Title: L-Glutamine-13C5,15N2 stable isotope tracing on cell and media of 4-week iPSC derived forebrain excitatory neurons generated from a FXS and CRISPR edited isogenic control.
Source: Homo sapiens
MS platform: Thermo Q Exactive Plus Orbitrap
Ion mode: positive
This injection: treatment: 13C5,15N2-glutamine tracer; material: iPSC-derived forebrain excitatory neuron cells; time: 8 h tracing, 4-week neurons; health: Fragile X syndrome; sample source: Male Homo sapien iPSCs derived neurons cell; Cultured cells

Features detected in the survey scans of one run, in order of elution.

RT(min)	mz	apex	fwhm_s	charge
16.01	136.950	1.1e5	188	-
16.01	284.927	5.8e4	49	-
16.03	227.937	4.0e4	25	-
16.03	113.112	2.9e4	7	-
16.05	297.242	5.2e4	9	-
16.05	191.179	4.8e4	9	-
16.05	97.065	4.7e4	35	-
16.05	242.914	4.7e4	14	-
16.05	196.126	3.5e4	13	-
16.05	226.904	3.4e4	9	-
16.08	107.071	5.9e4	167	-
16.08	85.040	4.8e4	36	-
16.08	175.098	4.5e4	13	-
16.08	190.144	4.2e4	9	-
16.10	202.922	2.3e5	74	-
16.10	286.310	5.1e4	41	-
16.10	230.175	4.3e4	20	-
16.10	197.154	3.6e4	12	-
16.13	186.944	5.1e5	172	1
16.13	212.033	4.6e4	51	-
16.13	251.200	4.3e4	14	-
16.13	110.097	3.9e4	10	-
16.13	132.089	3.5e4	9	-
16.15	198.128	4.5e4	7	-
16.15	296.051	3.8e4	22	-
16.18	400.857	5.1e4	30	-
16.18	181.122	5.0e4	35	-
16.18	96.064	4.4e4	19	-
16.22	383.217	4.3e4	13	-
16.22	134.073	3.9e4	14	-
16.27	296.926	1.4e5	54	-
16.27	130.106	4.6e4	7	-
16.27	215.158	4.4e4	7	-
16.27	180.087	4.3e4	14	-
16.27	157.989	4.3e4	9	-
16.27	189.123	4.3e4	13	-
16.27	159.100	4.0e4	10	-
16.27	175.123	3.4e4	9	-
16.30	224.881	5.6e4	17	-
16.30	160.901	3.4e4	14	-
16.32	429.279	4.4e4	10	-
16.32	184.097	3.8e4	14	-
16.34	144.927	6.2e5	167	-
16.34	373.321	5.1e4	16	-
16.37	322.879	4.7e4	9	-
16.39	133.086	4.8e4	10	-
16.39	150.074	3.9e4	14	-
